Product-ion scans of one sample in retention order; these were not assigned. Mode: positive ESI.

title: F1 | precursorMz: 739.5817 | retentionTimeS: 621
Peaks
308.1492[100] / 599.5024[32] / 309.1517[23] / 306.1342[22] / 244.1302[18] / 290.1353[12] / 288.1266[11] / 234.1512[9] /
272.1291[7] / 600.4966[7]
$$$$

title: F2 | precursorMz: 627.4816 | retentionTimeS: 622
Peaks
213.0757[100] / 211.0581[33] / 177.0580[31] / 193.0523[25] / 355.0688[25] / 195.0621[23] / 595.4792[20] / 337.2298[16] /
185.1006[14] / 423.3534[14]
$$$$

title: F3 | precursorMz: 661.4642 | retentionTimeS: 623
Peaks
661.4626[100] / 297.2106[27] / 549.3353[26] / 551.3585[14] / 419.1999[14] / 659.5750[14] / 659.4579[14] / 551.3344[12] /
543.4358[11] / 216.1365[11]
$$$$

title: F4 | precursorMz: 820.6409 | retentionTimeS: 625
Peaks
389.2066[100] / 317.2243[73] / 343.1986[27] / 820.6482[22] / 345.2204[20] / 361.2169[20] / 315.2101[19] / 344.1979[18] /
417.2676[18] / 350.1686[16]
$$$$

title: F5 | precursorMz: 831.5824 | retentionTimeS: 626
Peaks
831.5735[100] / 829.5809[92] / 828.5715[56] / 770.5701[39] / 334.1640[26] / 705.4943[25] / 437.3419[25] / 332.1471[25] /
579.3546[25] / 403.2160[22]
$$$$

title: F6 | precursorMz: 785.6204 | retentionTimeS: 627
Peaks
184.0733[100] / 785.6184[15] / 225.0958[14] / 187.0744[13] / 185.0743[8] / 203.1808[7] / 227.1060[7] / 239.1044[5] /
308.1536[5] / 219.2100[4]
$$$$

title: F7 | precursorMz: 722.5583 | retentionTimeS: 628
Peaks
308.1492[100] / 262.1444[40] / 290.1376[33] / 218.1547[26] / 216.1363[24] / 288.1342[24] / 294.1382[20] / 452.3365[20] /
228.0865[18] / 242.1999[16]
$$$$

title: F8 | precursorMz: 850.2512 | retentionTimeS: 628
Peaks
355.0695[100] / 808.0004[67] / 356.0710[39] / 359.0278[37] / 299.0615[29] / 429.0850[26] / 371.0987[24] / 357.0675[22] /
341.0216[16] / 285.0082[15]
$$$$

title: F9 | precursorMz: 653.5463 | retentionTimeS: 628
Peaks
264.1226[100] / 262.1072[44] / 544.3583[24] / 282.1361[23] / 280.1181[21] / 265.1245[21] / 220.0958[17] / 263.1116[16] /
216.1035[9] / 192.1378[8]
$$$$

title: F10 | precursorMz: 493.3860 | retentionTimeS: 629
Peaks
381.2610[100] / 493.3872[74] / 269.1386[24] / 382.2617[20] / 383.2642[7] / 223.1286[3]
$$$$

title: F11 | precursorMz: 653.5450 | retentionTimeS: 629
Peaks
264.1232[100] / 262.1089[80] / 544.3643[26] / 192.1370[20] / 280.1183[18] / 220.0961[18] / 265.1240[14] / 282.1312[13] /
263.1112[10] / 218.1171[10]
$$$$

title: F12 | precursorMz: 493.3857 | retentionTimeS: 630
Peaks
381.2603[100] / 493.3893[84] / 269.1361[43] / 382.2684[12] / 223.1265[4] / 311.1239[4] / 188.1395[4] / 251.0436[4] /
309.1011[3] / 380.9889[3]
$$$$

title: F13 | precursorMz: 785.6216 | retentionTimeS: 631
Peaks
184.0731[100] / 785.6188[35] / 187.0751[27] / 225.0898[22] / 227.1073[18] / 251.1105[17] / 215.1809[11] / 265.1223[8] /
217.1976[7] / 175.1459[6]
$$$$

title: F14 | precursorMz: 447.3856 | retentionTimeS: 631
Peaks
393.3519[100] / 394.3563[77] / 185.1309[44] / 411.3614[39] / 183.1135[38] / 351.3059[36] / 412.3638[33] / 253.1960[30] /
203.1812[29] / 239.1788[28]
$$$$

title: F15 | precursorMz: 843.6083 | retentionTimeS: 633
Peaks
843.6057[100] / 783.5852[39] / 784.5735[17] / 761.6039[11] / 719.5263[11] / 705.4987[8] / 593.3734[7] / 321.1000[7] /
339.1096[7] / 762.6105[6]
$$$$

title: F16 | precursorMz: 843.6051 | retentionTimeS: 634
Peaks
843.6050[100] / 783.5898[37] / 761.6065[17] / 784.5846[14] / 719.5189[10] / 705.5071[8] / 785.5992[6] / 337.0896[6] /
706.5074[5] / 455.3075[5]
$$$$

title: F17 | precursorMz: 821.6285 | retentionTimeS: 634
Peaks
345.2172[100] / 389.2073[24] / 390.2046[19] / 346.2252[18] / 435.2775[18] / 388.2467[16] / 761.6042[16] / 519.3491[15] /
519.4157[15] / 303.2156[14]
$$$$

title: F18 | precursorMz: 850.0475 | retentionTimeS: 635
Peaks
808.0011[100] / 809.0012[15] / 847.5480[12] / 705.4993[11] / 706.5002[7] / 356.0729[7] / 579.3528[6] / 288.1964[5] /
676.0113[5] / 810.0048[4]
$$$$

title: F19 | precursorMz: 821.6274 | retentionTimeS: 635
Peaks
345.2168[100] / 305.1474[65] / 323.1571[58] / 435.2849[57] / 346.2218[51] / 371.2003[51] / 389.2043[44] / 519.3391[42] /
495.2977[40] / 761.5967[37]
$$$$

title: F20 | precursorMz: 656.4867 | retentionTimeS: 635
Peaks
656.4842[100] / 546.3683[37] / 544.3558[31] / 264.1199[22] / 545.3600[13] / 237.0744[11] / 181.0827[10] / 236.1281[10] /
269.1143[9] / 379.2107[8]
$$$$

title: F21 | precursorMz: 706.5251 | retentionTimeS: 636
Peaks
706.5261[100] / 704.6173[59] / 550.4139[32] / 594.3961[29] / 265.1773[16] / 438.2922[12] / 589.5125[10] / 604.4850[9] /
392.2809[8] / 377.3178[8]
$$$$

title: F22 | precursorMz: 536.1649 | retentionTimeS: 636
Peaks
299.0624[100] / 281.0506[71] / 344.9745[47] / 282.2744[31] / 326.9661[26] / 345.9871[25] / 359.0288[25] / 301.0542[23] /
415.0445[23] / 283.0344[20]
$$$$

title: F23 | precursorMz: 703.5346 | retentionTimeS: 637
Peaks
337.2351[100] / 265.1749[83] / 177.0874[73] / 193.1190[42] / 550.4066[16] / 266.1776[15] / 425.3306[12] / 353.2879[11] /
187.0753[11] / 497.3814[11]
$$$$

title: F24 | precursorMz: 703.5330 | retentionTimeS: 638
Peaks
265.1784[100] / 177.0868[94] / 337.2346[88] / 193.1214[59] / 338.2373[52] / 550.4111[23] / 178.0902[19] / 339.2421[19] /
682.4972[19] / 266.1760[18]
$$$$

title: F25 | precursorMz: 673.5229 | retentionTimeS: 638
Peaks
337.2369[100] / 177.0885[97] / 265.1776[64] / 193.1185[34] / 338.2379[23] / 497.3884[17] / 575.4975[14] / 178.0895[14] /
425.3211[9] / 227.1314[7]
$$$$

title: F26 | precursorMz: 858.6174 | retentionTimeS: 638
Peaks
858.6098[100] / 311.1110[64] / 856.5974[30] / 312.1143[29] / 719.5181[23] / 385.1849[19] / 367.1816[18] / 309.0945[17] /
283.1235[15] / 801.5515[13]
$$$$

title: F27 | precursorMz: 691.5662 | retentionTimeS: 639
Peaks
421.3466[100] / 423.3611[62] / 575.5084[33] / 424.3640[21] / 439.3566[13] / 576.5004[13] / 327.2709[9] / 425.3678[8] /
187.1493[8] / 313.2504[7]
$$$$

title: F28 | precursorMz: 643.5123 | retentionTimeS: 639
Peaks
177.0877[100] / 193.1192[99] / 337.2344[95] / 338.2388[38] / 497.3810[37] / 265.1781[11] / 498.3787[10] / 353.2678[8] /
365.1972[7] / 194.1313[7]
$$$$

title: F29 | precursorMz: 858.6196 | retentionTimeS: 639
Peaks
858.6099[100] / 311.1137[97] / 367.1663[34] / 312.1169[32] / 705.5123[18] / 856.6278[17] / 680.6360[17] / 856.5776[14] /
855.6253[13] / 219.1018[13]
$$$$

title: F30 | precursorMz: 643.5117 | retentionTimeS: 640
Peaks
337.2330[100] / 177.0878[91] / 193.1195[70] / 497.3795[44] / 338.2383[17] / 498.3818[11] / 353.2645[10] / 178.0894[9] /
265.1790[8] / 191.1024[4]
$$$$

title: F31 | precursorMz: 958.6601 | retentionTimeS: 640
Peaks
958.6599[100] / 406.1845[13] / 956.6328[10] / 407.1897[5] / 956.7033[4] / 902.6375[4] / 597.4932[4] / 337.0876[4] /
351.1442[4] / 342.1708[4]
$$$$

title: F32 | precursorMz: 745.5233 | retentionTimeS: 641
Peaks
745.5225[100] / 743.5934[51] / 633.4028[15] / 741.4915[13] / 309.1343[13] / 310.1337[13] / 701.4261[12] / 271.1065[11] /
335.2209[11] / 337.2325[10]
$$$$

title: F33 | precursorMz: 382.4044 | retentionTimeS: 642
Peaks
382.4048[100] / 228.2275[14] / 199.9619[10] / 262.1318[10] / 205.1932[10] / 221.1442[8] / 338.3751[5]
$$$$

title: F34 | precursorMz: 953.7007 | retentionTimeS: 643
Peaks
406.1851[100] / 407.1882[26] / 388.1766[24] / 563.2266[16] / 408.1912[15] / 404.1701[15] / 424.2002[14] / 950.6495[11] /
675.3621[11] / 460.2249[10]
$$$$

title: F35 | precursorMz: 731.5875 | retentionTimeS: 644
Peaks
729.5438[100] / 293.2065[64] / 593.5583[59] / 391.2710[51] / 575.5148[43] / 589.5244[38] / 293.2582[35] / 405.3479[35] /
728.5612[35] / 569.2947[31]
$$$$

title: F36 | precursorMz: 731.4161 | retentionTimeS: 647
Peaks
731.4161[100] / 391.2573[57] / 569.3079[34] / 570.3085[22] / 593.5570[21] / 575.5178[20] / 409.2633[19] / 251.1501[18] /
220.1022[18] / 279.1335[17]
$$$$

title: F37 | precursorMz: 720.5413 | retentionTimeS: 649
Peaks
720.5446[100] / 452.2998[30] / 717.5828[27] / 608.4161[27] / 564.4302[23] / 718.5842[18] / 609.4232[10] / 496.2936[9] /
306.1323[9] / 565.4243[9]
$$$$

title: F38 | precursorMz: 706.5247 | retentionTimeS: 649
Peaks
706.5223[100] / 594.3966[35] / 704.5167[20] / 362.1890[17] / 358.1872[11] / 595.4059[10] / 334.1252[9] / 647.3712[9] /
531.4008[8] / 604.4460[8]
$$$$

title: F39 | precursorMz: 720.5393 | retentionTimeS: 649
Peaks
720.5403[100] / 608.4169[32] / 717.5831[29] / 564.4273[21] / 718.5800[18] / 452.3039[17] / 609.4163[13] / 461.3321[10] /
496.3167[10] / 565.4247[7]
$$$$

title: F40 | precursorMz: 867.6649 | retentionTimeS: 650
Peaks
362.1607[100] / 380.1690[84] / 436.2322[28] / 363.1626[25] / 316.1541[20] / 334.1640[18] / 378.1534[16] / 360.1479[12] /
290.1824[12] / 311.1158[9]
$$$$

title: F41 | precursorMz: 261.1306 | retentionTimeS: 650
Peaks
261.1304[100] / 259.1603[13] / 210.8827[9] / 192.1388[9] / 204.0113[9]
$$$$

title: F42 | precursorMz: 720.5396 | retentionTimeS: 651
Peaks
720.5394[100] / 608.4169[52] / 609.4174[23] / 496.2909[22] / 548.3990[10] / 436.2705[10] / 324.1474[8] / 718.5737[7] /
717.5878[7] / 610.4188[6]
$$$$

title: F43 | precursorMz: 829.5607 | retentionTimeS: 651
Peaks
829.5587[100] / 705.4931[12] / 827.6844[8] / 826.7336[7] / 333.2133[7] / 199.1495[6] / 187.0705[6] / 493.3993[5] /
331.2053[5] / 421.3358[5]
$$$$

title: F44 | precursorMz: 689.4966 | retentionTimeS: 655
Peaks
689.4977[100] / 577.3721[29] / 575.4975[13] / 465.2509[12] / 239.0534[11] / 687.6728[6] / 687.6104[6] / 423.3722[5] /
576.4957[5] / 195.0677[5]
$$$$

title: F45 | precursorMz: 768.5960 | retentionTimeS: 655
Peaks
350.1928[100] / 424.2718[65] / 480.3354[54] / 425.2737[50] / 265.0699[35] / 498.3379[29] / 442.2854[26] / 249.0807[23] /
267.0898[23] / 340.2141[22]
$$$$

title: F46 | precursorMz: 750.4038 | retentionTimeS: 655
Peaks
709.3801[100] / 711.3763[47] / 710.3842[44] / 712.3798[15] / 423.3562[9] / 711.9767[4] / 747.6080[4] / 340.2134[3] /
410.2689[3] / 408.3129[3]
$$$$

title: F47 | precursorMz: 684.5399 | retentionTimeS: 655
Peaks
239.0537[100] / 221.0415[25] / 295.1132[21] / 240.0582[14] / 223.0635[11] / 681.5166[8] / 195.0701[7] / 193.0501[7] /
282.2703[6] / 222.0425[6]
$$$$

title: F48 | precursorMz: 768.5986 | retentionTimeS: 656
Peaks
424.2672[100] / 480.3333[88] / 350.1983[62] / 554.4072[49] / 442.2702[47] / 368.2110[36] / 265.0697[36] / 481.3379[28] /
555.4090[28] / 294.1339[25]
$$$$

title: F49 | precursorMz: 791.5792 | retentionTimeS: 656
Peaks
791.5759[100] / 787.5803[28] / 788.5895[22] / 789.5468[21] / 376.1760[20] / 736.6429[19] / 789.6077[17] / 678.4597[14] /
787.6287[12] / 731.5788[12]
$$$$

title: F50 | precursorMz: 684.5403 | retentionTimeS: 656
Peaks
239.0542[100] / 221.0451[33] / 257.0640[13] / 295.1165[10] / 193.0469[10] / 240.0571[9] / 195.0625[7] / 298.2654[7] /
241.0668[7] / 296.1222[6]
$$$$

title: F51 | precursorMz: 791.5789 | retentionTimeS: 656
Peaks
791.5817[100] / 787.5826[41] / 788.5892[30] / 789.5490[29] / 736.6287[22] / 618.4313[22] / 731.5412[12] / 460.3126[11] /
376.1732[10] / 619.4400[10]
$$$$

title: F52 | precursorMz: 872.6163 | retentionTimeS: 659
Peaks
872.6189[100] / 593.2737[89] / 594.2767[70] / 870.6063[56] / 868.6536[24] / 595.2811[19] / 533.2484[14] / 362.1602[14] /
869.6650[11] / 869.6314[11]
$$$$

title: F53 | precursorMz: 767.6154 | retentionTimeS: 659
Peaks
278.1369[100] / 322.1282[71] / 424.2710[38] / 304.1182[20] / 765.5392[17] / 294.1378[17] / 276.1274[13] / 250.1408[13] /
323.1359[12] / 335.2268[12]
$$$$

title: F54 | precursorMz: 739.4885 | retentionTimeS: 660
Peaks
739.4924[100] / 391.2644[11] / 522.3937[9] / 392.2546[9] / 737.6330[8] / 689.5427[8] / 521.3901[7] / 736.5883[6] /
737.5385[5] / 600.4976[5]
$$$$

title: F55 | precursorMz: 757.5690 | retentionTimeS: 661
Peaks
757.5688[100] / 184.0724[19] / 645.4410[6] / 646.4515[3] / 515.3809[3] / 431.2457[3] / 545.3696[2] / 432.2574[2] /
319.2311[2] / 533.3204[1]
$$$$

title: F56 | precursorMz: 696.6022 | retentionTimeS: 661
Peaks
421.3466[100] / 439.3566[31] / 422.3512[24] / 693.5180[21] / 597.4792[8] / 575.4919[6] / 576.5016[6] / 215.1454[6] /
423.3621[5] / 692.5167[4]
$$$$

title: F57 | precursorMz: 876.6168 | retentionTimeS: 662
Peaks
594.2767[100] / 876.6153[71] / 595.2850[47] / 593.2728[45] / 873.5817[32] / 874.6686[29] / 873.6804[28] / 794.6137[21] /
872.5824[21] / 816.6025[18]
$$$$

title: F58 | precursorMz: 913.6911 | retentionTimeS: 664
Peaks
913.6855[100] / 910.7095[19] / 911.6961[18] / 911.6478[16] / 278.2223[14] / 615.4973[12] / 489.2849[11] / 520.0971[11] /
247.1654[10] / 705.5533[9]
$$$$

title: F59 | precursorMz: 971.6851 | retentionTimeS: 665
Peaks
971.6912[100] / 968.7527[12] / 911.6880[10] / 913.6753[10] / 191.0291[9] / 968.6886[7] / 890.6850[6] / 367.2477[6] /
264.0521[6] / 969.6208[6]
$$$$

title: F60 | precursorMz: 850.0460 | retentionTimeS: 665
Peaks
807.9995[100] / 705.4924[16] / 809.0043[15] / 705.5314[13] / 847.5540[12] / 847.7307[11] / 535.0319[11] / 717.5693[11] /
846.9227[9] / 443.3833[9]
$$$$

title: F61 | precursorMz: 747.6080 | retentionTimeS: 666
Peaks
747.6108[100] / 745.5986[30] / 706.5384[9] / 423.3580[8] / 745.5389[8] / 744.5926[7] / 313.1101[6] / 335.3210[6] /
413.3049[6] / 407.3724[6]
$$$$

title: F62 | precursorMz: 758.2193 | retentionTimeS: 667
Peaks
184.0749[100] / 299.0616[89] / 359.0308[53] / 300.0645[42] / 415.0400[38] / 239.0945[37] / 356.0674[36] / 360.0300[34] /
355.0749[33] / 281.0531[30]
$$$$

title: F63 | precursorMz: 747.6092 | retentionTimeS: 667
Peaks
747.6048[100] / 744.6058[26] / 745.6219[14] / 745.5490[11] / 407.3770[11] / 222.1983[10] / 743.6032[9] / 309.1227[9] /
618.4481[8] / 691.5300[8]
$$$$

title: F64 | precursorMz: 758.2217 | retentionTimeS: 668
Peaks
299.0610[100] / 184.0728[92] / 415.0336[57] / 355.0710[50] / 239.0944[49] / 359.0300[37] / 416.0367[32] / 341.0163[31] /
281.0528[29] / 300.0676[26]
$$$$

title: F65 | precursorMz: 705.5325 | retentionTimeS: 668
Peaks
304.1540[100] / 322.1642[89] / 434.2984[84] / 350.1586[59] / 462.2875[50] / 705.5405[36] / 276.1579[34] / 323.1617[29] /
286.1420[27] / 703.5166[24]
$$$$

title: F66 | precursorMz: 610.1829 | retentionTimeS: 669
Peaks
355.0692[100] / 299.0601[39] / 285.0096[30] / 356.0721[26] / 400.9830[24] / 357.0667[21] / 267.0001[19] / 239.0966[15] /
418.9926[13] / 281.0494[11]
$$$$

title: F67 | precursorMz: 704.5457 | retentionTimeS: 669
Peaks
434.2888[100] / 286.1459[88] / 462.2856[67] / 322.1666[65] / 304.1510[55] / 704.5463[44] / 350.1599[38] / 190.1236[38] /
245.1187[26] / 323.1690[21]
$$$$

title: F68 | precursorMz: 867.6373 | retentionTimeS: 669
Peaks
593.2749[100] / 867.6366[71] / 594.2777[16] / 592.2778[16] / 595.2736[15] / 734.6308[15] / 807.5653[14] / 190.0576[13] /
296.0320[12] / 575.4115[11]
$$$$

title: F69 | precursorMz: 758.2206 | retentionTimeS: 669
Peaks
299.0600[100] / 184.0738[76] / 359.0268[62] / 281.0498[42] / 415.0388[39] / 355.0690[39] / 239.0954[31] / 360.0276[27] /
341.0166[24] / 301.0599[24]
$$$$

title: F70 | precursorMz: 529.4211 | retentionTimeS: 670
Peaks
529.4217[100] / 497.3929[73] / 498.3997[31] / 243.2067[12] / 497.4398[11] / 527.2746[10] / 527.5748[9] / 343.2238[9] /
499.3993[8] / 190.1278[8]
$$$$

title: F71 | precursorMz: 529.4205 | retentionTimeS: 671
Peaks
497.3941[100] / 529.4162[91] / 498.3988[24] / 212.0815[21] / 332.9645[17] / 471.3802[15] / 225.0967[14] / 487.2615[12] /
491.2863[12] / 526.5290[12]
$$$$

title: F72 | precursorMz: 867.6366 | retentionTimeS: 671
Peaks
867.6347[100] / 593.2766[44] / 592.2689[24] / 707.4984[15] / 337.2949[14] / 575.4952[14] / 519.3512[13] / 808.6345[13] /
747.4932[12] / 594.2800[12]
$$$$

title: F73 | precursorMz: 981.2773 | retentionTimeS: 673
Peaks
299.0605[100] / 239.0950[53] / 430.0847[52] / 355.0701[46] / 221.0811[41] / 415.0347[40] / 429.0907[35] / 359.0251[33] /
356.0694[33] / 503.1039[31]
$$$$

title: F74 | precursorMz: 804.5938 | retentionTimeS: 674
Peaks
804.5950[100] / 623.4943[17] / 747.4886[13] / 802.6254[12] / 802.5691[11] / 692.4634[9] / 801.6897[7] / 621.4862[6] /
801.6326[6] / 190.0626[6]
$$$$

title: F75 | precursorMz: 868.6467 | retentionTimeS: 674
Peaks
868.6460[100] / 593.2651[35] / 636.4711[27] / 590.2634[21] / 213.1637[18] / 491.3508[18] / 237.1803[17] / 865.6729[17] /
846.5061[16] / 480.3145[14]
$$$$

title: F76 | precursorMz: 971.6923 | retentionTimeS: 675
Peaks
971.6929[100] / 913.6806[43] / 914.6758[24] / 969.7268[20] / 187.1138[14] / 231.0889[13] / 433.2314[12] / 637.4438[11] /
268.9731[11] / 391.1435[11]
$$$$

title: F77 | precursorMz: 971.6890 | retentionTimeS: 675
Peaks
971.6999[100] / 914.6837[54] / 913.7064[32] / 611.4581[19] / 894.6640[17] / 917.7239[17] / 545.3676[15] / 585.2076[15] /
912.6362[15] / 911.6628[13]
$$$$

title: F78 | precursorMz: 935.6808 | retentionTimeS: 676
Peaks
878.7218[100] / 877.7179[69] / 932.6898[33] / 931.7118[30] / 933.7058[30] / 661.2230[19] / 248.1577[16] / 879.7448[15] /
589.2590[15] / 874.6454[14]
$$$$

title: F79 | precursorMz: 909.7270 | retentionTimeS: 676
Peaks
906.6259[100] / 595.4755[75] / 907.6015[70] / 905.6166[63] / 906.5833[45] / 720.5211[42] / 862.9000[37] / 905.6799[35] /
881.5475[34] / 905.8500[34]
$$$$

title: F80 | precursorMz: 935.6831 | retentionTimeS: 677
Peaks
877.7258[100] / 878.7376[32] / 932.6890[21] / 655.2620[18] / 933.7090[16] / 661.2440[12] / 638.4740[11] / 869.6533[11] /
597.4899[10] / 243.2056[10]
$$$$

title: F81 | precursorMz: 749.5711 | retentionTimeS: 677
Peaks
259.1663[100] / 747.5782[43] / 260.1729[37] / 257.1487[31] / 460.3254[27] / 746.5876[23] / 277.1712[21] / 747.6891[20] /
258.1551[19] / 655.4084[18]
$$$$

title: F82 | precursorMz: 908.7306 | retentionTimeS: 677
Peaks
905.6232[100] / 906.6461[59] / 906.5797[56] / 596.4647[36] / 593.4440[27] / 340.2224[26] / 595.4704[22] / 721.5195[20] /
906.7072[20] / 836.5691[19]
$$$$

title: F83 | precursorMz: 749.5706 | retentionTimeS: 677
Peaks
749.5756[100] / 259.1658[90] / 257.1500[47] / 747.5668[37] / 746.6020[21] / 423.3745[21] / 745.5899[19] / 219.1744[17] /
283.2657[17] / 237.1852[16]
$$$$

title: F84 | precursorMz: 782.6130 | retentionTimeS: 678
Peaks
184.0736[100] / 597.4832[43] / 480.3327[38] / 722.4816[24] / 598.4844[24] / 185.0734[23] / 721.4741[21] / 429.3069[18] /
481.3533[18] / 217.1950[16]
$$$$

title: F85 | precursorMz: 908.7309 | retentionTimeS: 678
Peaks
906.5798[100] / 905.5770[84] / 905.6341[75] / 906.6283[66] / 905.6897[42] / 631.2383[40] / 633.4423[35] / 597.4885[34] /
593.4620[31] / 262.2265[31]
$$$$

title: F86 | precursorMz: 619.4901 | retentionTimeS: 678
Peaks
619.4862[100] / 617.4746[53] / 260.1685[19] / 617.5756[19] / 350.3766[17] / 305.3149[14] / 199.1472[13] / 511.5011[13] /
359.0050[13] / 505.3539[12]
$$$$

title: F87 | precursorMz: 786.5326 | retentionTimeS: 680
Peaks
607.3881[100] / 551.3231[84] / 495.2669[53] / 608.3973[41] / 552.3301[41] / 663.4497[31] / 184.0731[31] / 664.4517[20] /
496.2631[19] / 553.3411[13]
$$$$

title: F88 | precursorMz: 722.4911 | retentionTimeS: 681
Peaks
551.3271[100] / 685.4328[74] / 607.3884[68] / 495.2649[52] / 552.3302[30] / 608.3936[28] / 663.4539[18] / 496.2662[16] /
553.3323[7] / 664.4564[7]
$$$$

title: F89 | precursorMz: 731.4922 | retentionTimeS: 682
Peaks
687.4404[100] / 686.4375[83] / 688.4327[33] / 647.4199[30] / 720.3830[19] / 648.4214[17] / 551.3270[16] / 691.4158[15] /
607.3840[15] / 552.3350[15]
$$$$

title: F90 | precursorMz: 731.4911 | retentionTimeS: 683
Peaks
687.4401[100] / 686.4413[90] / 551.3219[32] / 495.2734[27] / 688.4429[24] / 607.3820[22] / 552.3228[16] / 647.4245[16] /
685.4395[12] / 663.4481[11]
$$$$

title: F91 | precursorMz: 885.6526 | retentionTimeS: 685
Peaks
885.6456[100] / 549.2567[11] / 609.2693[10] / 550.2526[9] / 883.6617[6] / 610.2635[6] / 608.2515[5] / 766.5528[5] /
773.5370[5] / 883.7877[5]
$$$$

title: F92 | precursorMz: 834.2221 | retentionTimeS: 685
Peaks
355.0710[100] / 299.0593[25] / 225.0409[21] / 437.3358[20] / 356.0665[20] / 358.0707[18] / 281.0524[17] / 267.0001[16] /
285.0071[16] / 359.0293[15]
$$$$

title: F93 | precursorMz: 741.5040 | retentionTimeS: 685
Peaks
741.5038[100] / 305.1675[10] / 426.2184[10] / 599.5064[9] / 674.5745[8] / 423.3698[8] / 495.2835[8] / 459.3213[8] /
377.3340[7] / 335.2309[7]
$$$$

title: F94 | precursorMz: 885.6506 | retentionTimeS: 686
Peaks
885.6511[100] / 593.2662[9] / 609.2735[7] / 883.6804[7] / 881.6505[6] / 773.5148[4] / 608.2690[4] / 482.3260[4] /
744.6042[3] / 601.5386[3]
$$$$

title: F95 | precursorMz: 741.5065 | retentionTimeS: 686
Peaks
741.5045[100] / 685.4404[12] / 461.1992[12] / 739.5465[10] / 410.2775[10] / 739.5851[9] / 419.3331[9] / 239.2408[9] /
337.2612[8] / 281.1389[8]
$$$$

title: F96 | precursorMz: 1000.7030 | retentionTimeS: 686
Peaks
1000.7031[100] / 998.6979[32] / 435.1860[10] / 337.1158[10] / 877.7145[10] / 490.2350[9] / 359.0267[9] / 338.1366[9] /
352.1266[8] / 372.1958[8]
$$$$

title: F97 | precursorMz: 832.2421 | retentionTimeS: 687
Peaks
355.0702[100] / 299.0597[89] / 225.0428[43] / 239.0937[36] / 356.0674[34] / 357.0704[34] / 430.0873[27] / 281.0489[26] /
429.0906[20] / 415.0390[18]
$$$$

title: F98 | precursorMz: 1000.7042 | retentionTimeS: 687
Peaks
1000.7050[100] / 998.6972[47] / 337.1236[22] / 434.1718[13] / 940.6754[11] / 278.8145[11] / 477.3308[10] / 996.6652[10] /
300.0670[9] / 551.2717[9]
$$$$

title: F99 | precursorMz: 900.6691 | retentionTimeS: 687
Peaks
623.2468[100] / 625.2715[63] / 563.2242[59] / 900.6726[43] / 591.2629[42] / 565.2399[37] / 624.2544[35] / 339.1057[26] /
395.1641[25] / 885.5568[24]
$$$$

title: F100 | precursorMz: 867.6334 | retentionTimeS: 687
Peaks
867.6428[100] / 555.0191[19] / 191.0322[15] / 369.1667[15] / 864.6610[15] / 296.1405[14] / 796.6330[13] / 847.6535[13] /
865.5620[13] / 865.6783[13]
$$$$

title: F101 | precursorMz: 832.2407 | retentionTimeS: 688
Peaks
355.0678[100] / 415.0381[37] / 299.0641[37] / 359.0307[36] / 429.0829[29] / 356.0705[26] / 281.0503[24] / 221.0825[22] /
239.0930[21] / 357.0653[19]
$$$$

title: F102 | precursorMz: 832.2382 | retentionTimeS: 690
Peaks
355.0702[100] / 299.0612[46] / 356.0691[43] / 239.0951[34] / 415.0338[27] / 359.0283[26] / 281.0478[23] / 357.0683[22] /
221.0839[22] / 300.0629[20]
$$$$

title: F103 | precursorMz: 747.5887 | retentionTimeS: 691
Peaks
747.5788[100] / 745.5811[42] / 745.6250[22] / 744.5695[20] / 348.1760[16] / 572.5627[16] / 423.3729[14] / 580.5491[13] /
283.2470[13] / 464.2368[13]
$$$$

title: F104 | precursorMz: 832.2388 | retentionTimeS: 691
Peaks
355.0701[100] / 299.0610[52] / 239.0957[48] / 281.0515[25] / 415.0357[21] / 225.0428[20] / 356.0717[20] / 357.0656[18] /
429.0858[15] / 221.0846[14]
$$$$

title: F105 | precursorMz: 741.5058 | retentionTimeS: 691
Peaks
741.5038[100] / 451.3577[19] / 738.5787[15] / 738.6537[13] / 251.1809[12] / 233.1937[12] / 201.1662[12] / 599.5035[11] /
739.4373[9] / 461.2138[9]
$$$$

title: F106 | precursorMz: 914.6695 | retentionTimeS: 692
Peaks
914.6627[100] / 912.6498[28] / 311.1197[12] / 911.6761[8] / 746.5228[6] / 756.9853[6] / 911.5367[6] / 859.6523[5] /
899.5353[5] / 557.1979[5]
$$$$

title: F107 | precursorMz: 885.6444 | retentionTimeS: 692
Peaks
885.6389[100] / 882.6515[20] / 609.2520[15] / 593.2938[13] / 883.6376[13] / 283.0217[11] / 607.2468[10] / 306.2177[10] /
402.2265[9] / 881.6802[9]
$$$$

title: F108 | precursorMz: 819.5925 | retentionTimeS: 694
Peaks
819.5936[100] / 817.5892[56] / 662.5278[13] / 705.4521[12] / 706.5306[10] / 707.5273[8] / 374.1663[7] / 313.1915[6] /
539.3509[6] / 594.3918[6]
$$$$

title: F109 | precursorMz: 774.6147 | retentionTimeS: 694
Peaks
706.6324[100] / 707.6339[46] / 708.6366[21] / 247.2144[10] / 772.5909[9] / 228.9436[9] / 195.1680[8] / 373.0779[7] /
184.0714[7] / 760.0579[7]
$$$$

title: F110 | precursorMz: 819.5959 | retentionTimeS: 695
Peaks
819.5954[100] / 817.5785[37] / 706.5247[11] / 705.4572[8] / 707.5360[7] / 374.2245[6] / 550.4414[5] / 663.5416[5] /
749.6078[5] / 594.3948[5]
$$$$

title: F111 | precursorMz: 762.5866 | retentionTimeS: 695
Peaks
762.5898[100] / 706.6306[82] / 707.6251[36] / 606.4720[30] / 650.4620[17] / 652.4750[13] / 604.4479[13] / 605.4510[13] /
651.4736[12] / 694.5956[12]
$$$$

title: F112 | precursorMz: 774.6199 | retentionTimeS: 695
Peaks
706.6297[100] / 707.6351[58] / 708.6353[12] / 184.0713[7] / 728.6171[6] / 774.6158[5] / 195.1394[5] / 710.4742[4] /
339.2978[4] / 759.4363[4]
$$$$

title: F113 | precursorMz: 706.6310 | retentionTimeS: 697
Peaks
706.6268[100] / 355.0707[12] / 663.5107[11] / 266.2565[10] / 611.4933[7] / 704.6313[7] / 704.4710[7] / 327.0773[7] /
419.3232[7] / 704.9709[6]
$$$$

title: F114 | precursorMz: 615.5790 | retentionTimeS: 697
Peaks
615.5743[100] / 208.1315[8] / 247.1104[7] / 612.6491[6] / 209.0239[6] / 613.4949[6] / 390.3701[6] / 581.5784[5] /
596.9792[5] / 557.4487[5]
$$$$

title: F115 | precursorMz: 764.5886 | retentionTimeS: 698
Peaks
706.6282[100] / 762.5840[49] / 707.6320[37] / 606.4709[19] / 708.6370[14] / 650.4752[11] / 607.4760[8] / 494.3482[7] /
761.6523[6] / 761.5820[5]
$$$$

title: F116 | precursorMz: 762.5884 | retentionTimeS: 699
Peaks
706.6285[100] / 762.5884[81] / 184.0709[28] / 650.4616[24] / 604.4596[20] / 606.4714[18] / 707.6351[17] / 448.3459[11] /
760.6041[10] / 651.4634[9]
$$$$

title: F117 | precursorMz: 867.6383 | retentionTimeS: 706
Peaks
867.6356[100] / 309.2784[20] / 864.6628[17] / 366.1155[16] / 591.2604[15] / 865.7030[15] / 325.2987[10] / 407.3630[10] /
825.5771[10] / 423.2090[10]
$$$$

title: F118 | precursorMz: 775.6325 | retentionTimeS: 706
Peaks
775.6418[100] / 773.6327[17] / 759.4608[16] / 739.4246[13] / 707.6505[12] / 706.6259[12] / 773.5613[12] / 719.5717[11] /
205.1930[11] / 294.2071[11]
$$$$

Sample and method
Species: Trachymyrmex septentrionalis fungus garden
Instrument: maXis
Study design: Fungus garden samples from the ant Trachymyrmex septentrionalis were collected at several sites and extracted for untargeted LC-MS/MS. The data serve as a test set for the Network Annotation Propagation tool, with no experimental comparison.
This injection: method: C18 reversed phase, ESI, maXis Q-TOF; extract: dichloromethane/methanol; material: fungus garden
Project: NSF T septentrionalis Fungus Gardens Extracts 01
